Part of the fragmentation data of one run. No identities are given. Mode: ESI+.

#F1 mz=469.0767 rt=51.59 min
m/z (Th):
458.761; 384.017; 451.119; 249.032; 467.088; 450.172; 449.049; 452.151; 385.098; 422.085; 453.076; 459.753; 422.882; 283.009; 338.157; 432.971; 460.969; 406.940; 430.793; 250.966; 409.028
Height:
100; 99; 46; 25; 23; 22; 20; 19; 18; 17; 14; 13; 9; 8; 8; 8; 8; 7; 6; 4; 4

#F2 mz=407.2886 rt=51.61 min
m/z (Th):
360.150; 361.233; 362.234
Height:
100; 25; 4

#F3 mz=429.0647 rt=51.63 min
m/z (Th):
383.993; 234.928; 385.070; 411.895; 338.197; 410.977; 382.224; 336.224; 355.917; 409.002; 366.096
Height:
100; 33; 18; 16; 12; 11; 10; 8; 6; 6; 4

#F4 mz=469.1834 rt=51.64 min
m/z (Th):
384.025; 458.494; 451.051; 459.217; 450.171; 248.989; 466.974; 449.059; 452.050; 422.093; 385.134; 453.092; 283.138; 338.242; 461.027; 430.970; 424.037; 460.204; 423.040; 432.950; 407.005; 409.139; 235.031
Height:
100; 50; 42; 38; 25; 25; 21; 17; 15; 14; 14; 13; 9; 9; 8; 7; 6; 6; 6; 5; 5; 5; 4

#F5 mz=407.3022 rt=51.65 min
m/z (Th):
360.226; 361.173
Height:
100; 22

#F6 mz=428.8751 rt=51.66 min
m/z (Th):
383.960; 234.880; 411.802; 338.235; 382.056; 385.007; 410.973; 408.938; 356.056; 336.238; 366.095
Height:
100; 26; 15; 13; 11; 9; 9; 7; 7; 6; 4

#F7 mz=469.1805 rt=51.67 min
m/z (Th):
384.011; 458.721; 451.101; 450.335; 249.064; 448.931; 466.987; 452.051; 385.107; 453.115; 422.808; 422.042; 432.925; 338.262; 430.868; 424.949; 410.897; 283.062; 459.561; 408.760; 432.049; 423.910
Height:
100; 74; 37; 24; 21; 19; 19; 18; 17; 15; 14; 11; 10; 9; 7; 6; 6; 5; 5; 5; 5; 5

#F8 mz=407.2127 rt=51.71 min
m/z (Th):
360.140; 361.227
Height:
100; 24

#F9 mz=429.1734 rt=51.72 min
m/z (Th):
383.969; 234.973; 385.039; 411.935; 338.208; 382.075; 410.958; 355.906; 336.189; 366.067; 412.988
Height:
100; 34; 19; 17; 14; 12; 11; 8; 7; 6; 5

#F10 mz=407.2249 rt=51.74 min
m/z (Th):
360.132; 361.213
Height:
100; 28

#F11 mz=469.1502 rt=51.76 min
m/z (Th):
384.016; 451.073; 458.552; 385.085; 249.064; 449.001; 466.964; 452.171; 459.280; 450.146; 422.060; 407.027; 422.897; 283.087; 453.148; 338.230; 469.147; 430.960; 460.259; 432.940; 461.117; 434.005; 421.076
Height:
100; 47; 35; 26; 25; 23; 23; 19; 18; 16; 12; 10; 10; 8; 8; 7; 7; 7; 6; 6; 5; 5; 4

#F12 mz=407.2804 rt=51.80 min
m/z (Th):
360.124; 361.203
Height:
100; 27

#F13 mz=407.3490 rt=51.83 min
m/z (Th):
360.157; 361.115
Height:
100; 25

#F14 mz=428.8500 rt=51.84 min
m/z (Th):
383.904; 234.932; 411.851; 338.186; 382.083; 411.040; 385.023; 408.990; 355.939; 336.150; 366.041
Height:
100; 25; 14; 13; 12; 11; 10; 7; 7; 7; 5

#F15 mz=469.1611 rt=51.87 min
m/z (Th):
384.029; 451.090; 449.032; 385.072; 467.109; 249.063; 452.067; 450.203; 458.544; 459.226; 452.970; 422.076; 422.999; 338.276; 421.082; 430.956; 407.026; 250.087; 283.041; 433.044; 460.954; 410.240; 435.118
Height:
100; 57; 28; 24; 23; 22; 17; 16; 16; 15; 13; 10; 9; 9; 7; 6; 6; 5; 5; 5; 4; 4; 4

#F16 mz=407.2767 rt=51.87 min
m/z (Th):
360.184; 361.168
Height:
100; 23

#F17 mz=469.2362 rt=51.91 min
m/z (Th):
384.051; 451.063; 466.986; 248.944; 385.088; 458.494; 448.881; 452.162; 449.950; 422.027; 452.912; 422.953; 459.212; 338.142; 430.941; 433.017; 283.026; 460.093; 420.914; 250.031; 424.697; 251.037; 461.408; 434.936; 292.953
Height:
100; 54; 28; 27; 21; 19; 18; 17; 15; 14; 14; 12; 11; 10; 8; 8; 8; 6; 6; 6; 5; 5; 4; 4; 4

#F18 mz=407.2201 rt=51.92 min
m/z (Th):
360.163; 361.107; 362.241
Height:
100; 25; 4

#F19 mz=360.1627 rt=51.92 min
m/z (Th):
304.073; 305.107; 344.005
Height:
100; 39; 18

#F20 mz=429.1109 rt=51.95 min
m/z (Th):
383.939; 234.938; 385.081; 411.857; 338.230; 410.990; 382.040; 336.118; 356.222; 408.919; 366.109
Height:
100; 23; 20; 15; 14; 12; 11; 7; 6; 5; 5

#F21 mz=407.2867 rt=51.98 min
m/z (Th):
360.145; 361.171; 362.144
Height:
100; 28; 4

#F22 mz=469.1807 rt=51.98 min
m/z (Th):
384.033; 450.974; 458.821; 467.071; 249.030; 448.970; 449.997; 451.952; 385.160; 422.172; 422.988; 431.000; 453.076; 282.956; 338.258; 424.113; 421.289; 433.310; 407.052
Height:
100; 57; 25; 23; 21; 20; 15; 15; 14; 13; 10; 8; 8; 7; 7; 7; 6; 5; 5

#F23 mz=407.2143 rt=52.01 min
m/z (Th):
360.164; 361.138; 362.214
Height:
100; 28; 4

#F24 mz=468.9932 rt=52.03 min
m/z (Th):
384.016; 451.115; 458.776; 448.991; 249.014; 450.169; 467.091; 385.058; 452.033; 422.099; 453.104; 423.045; 396.764; 433.023; 338.214; 283.022; 460.842; 435.083; 424.080; 234.955; 430.926; 250.097
Height:
100; 44; 30; 22; 22; 21; 18; 17; 16; 14; 12; 9; 8; 7; 6; 6; 6; 6; 5; 5; 5; 4

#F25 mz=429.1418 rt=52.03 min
m/z (Th):
384.079; 234.952; 385.090; 338.157; 411.164; 381.990; 411.970; 383.160; 336.218; 356.142; 366.105; 408.919
Height:
100; 28; 21; 15; 14; 13; 12; 8; 7; 7; 5; 4

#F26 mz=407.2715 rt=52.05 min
m/z (Th):
360.140; 361.230
Height:
100; 26

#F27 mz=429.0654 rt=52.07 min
m/z (Th):
383.958; 234.913; 385.038; 411.929; 382.111; 338.159; 411.081; 336.156; 356.110; 408.983
Height:
100; 24; 21; 14; 12; 12; 11; 6; 6; 4

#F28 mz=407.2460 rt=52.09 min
m/z (Th):
360.172; 361.199; 407.247
Height:
100; 25; 4

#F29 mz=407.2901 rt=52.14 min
m/z (Th):
360.090; 361.172
Height:
100; 27

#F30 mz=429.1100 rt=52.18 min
m/z (Th):
384.009; 234.912; 385.118; 338.088; 411.947; 382.112; 411.061; 336.147; 355.952; 409.060; 366.004
Height:
100; 25; 20; 15; 12; 11; 11; 7; 7; 5; 4

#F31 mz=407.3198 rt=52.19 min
m/z (Th):
360.220; 361.193
Height:
100; 27

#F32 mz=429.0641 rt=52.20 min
m/z (Th):
383.998; 234.994; 385.032; 411.838; 338.154; 382.086; 411.041; 356.057; 336.161; 408.912; 366.214
Height:
100; 23; 16; 14; 12; 9; 8; 8; 7; 5; 4

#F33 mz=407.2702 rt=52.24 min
m/z (Th):
360.187; 361.150
Height:
100; 22

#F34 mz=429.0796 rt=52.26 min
m/z (Th):
384.001; 234.935; 385.043; 338.212; 411.930; 382.078; 411.124; 356.047; 336.107; 366.069
Height:
100; 20; 17; 13; 12; 11; 11; 6; 6; 4

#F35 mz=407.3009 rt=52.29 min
m/z (Th):
360.179; 361.144
Height:
100; 24

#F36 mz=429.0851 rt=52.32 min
m/z (Th):
384.021; 234.929; 385.100; 338.170; 411.914; 411.142; 382.060; 356.036; 336.232; 408.909; 366.104
Height:
100; 22; 17; 13; 12; 11; 10; 9; 6; 5; 5

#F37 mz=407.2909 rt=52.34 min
m/z (Th):
360.226; 361.216
Height:
100; 21

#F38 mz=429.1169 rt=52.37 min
m/z (Th):
384.094; 234.974; 385.198; 411.929; 338.160; 382.065; 411.005; 355.969; 336.186; 383.167; 409.057
Height:
100; 22; 17; 14; 14; 10; 8; 8; 6; 6; 4

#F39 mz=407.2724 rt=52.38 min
m/z (Th):
360.100; 361.179; 407.268; 362.213
Height:
100; 26; 5; 4

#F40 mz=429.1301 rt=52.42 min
m/z (Th):
383.982; 234.925; 385.072; 338.209; 381.928; 411.951; 411.057; 356.008; 336.168; 408.972
Height:
100; 22; 20; 13; 13; 11; 9; 8; 6; 4

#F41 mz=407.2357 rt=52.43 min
m/z (Th):
360.125; 361.146
Height:
100; 26

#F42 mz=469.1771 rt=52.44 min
m/z (Th):
383.949; 451.068; 467.047; 449.075; 248.983; 385.209; 452.078; 458.788; 422.167; 450.180; 453.045; 432.809; 423.143; 460.761; 338.239; 430.919; 421.139; 406.979; 408.959; 250.018; 282.990; 407.844
Height:
100; 35; 23; 22; 19; 18; 17; 16; 15; 14; 12; 10; 10; 9; 7; 7; 5; 5; 5; 5; 5; 4

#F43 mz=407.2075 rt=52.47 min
m/z (Th):
360.144; 361.164; 407.203
Height:
100; 28; 5

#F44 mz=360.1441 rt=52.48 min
m/z (Th):
303.997; 314.133; 315.043; 300.973
Height:
100; 78; 51; 30

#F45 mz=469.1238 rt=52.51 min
m/z (Th):
383.994; 451.057; 466.979; 449.009; 452.255; 385.131; 449.979; 248.970; 422.056; 432.951; 453.019; 459.427; 338.247; 423.077; 406.968; 283.018; 430.780; 420.835; 241.186; 409.048
Height:
100; 55; 26; 24; 24; 23; 17; 15; 11; 10; 10; 8; 8; 8; 7; 5; 5; 4; 4; 4

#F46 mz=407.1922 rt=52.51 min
m/z (Th):
360.199; 361.192
Height:
100; 23

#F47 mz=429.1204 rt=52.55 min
m/z (Th):
383.990; 385.100; 234.919; 338.190; 382.073; 383.341; 411.884; 411.138; 356.003; 336.185; 408.987; 366.119
Height:
100; 21; 20; 15; 14; 14; 14; 11; 8; 7; 5; 5

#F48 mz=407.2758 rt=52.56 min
m/z (Th):
360.194; 361.225
Height:
100; 24

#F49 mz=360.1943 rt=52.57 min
m/z (Th):
314.968; 342.941; 304.044; 284.983; 272.952
Height:
100; 45; 37; 24; 23

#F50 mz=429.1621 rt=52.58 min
m/z (Th):
384.024; 234.979; 385.080; 411.973; 338.175; 382.025; 411.024; 336.206; 356.068; 366.188
Height:
100; 19; 19; 12; 12; 10; 10; 6; 6; 4

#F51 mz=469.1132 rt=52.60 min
m/z (Th):
384.073; 451.106; 466.985; 385.071; 248.993; 458.678; 449.085; 450.116; 452.053; 421.976; 453.059; 423.015; 432.961; 383.393; 283.110; 338.165; 234.888; 409.008; 430.948; 407.090; 461.159; 459.854; 250.028
Height:
100; 52; 26; 20; 18; 18; 18; 16; 14; 14; 12; 10; 9; 8; 8; 7; 6; 5; 5; 5; 5; 4; 4

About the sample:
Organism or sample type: Natranaeroarchaeum aerophilus
Acquired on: LTQ XL
Preparation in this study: Freeze-dried biomass extracted by modified Bligh-Dyer, redissolved in hexane:isopropanol:water, analysed by normal-phase HPLC-ion trap MS (LTQ XL).
Setting: hypersaline lake isolate
Material: archaeal biomass lipid extract
Title: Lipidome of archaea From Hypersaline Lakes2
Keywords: amylolytic natronoarchaea, sulfur-respiring haloarchaea, hypersaline lakes, lipids, archaea
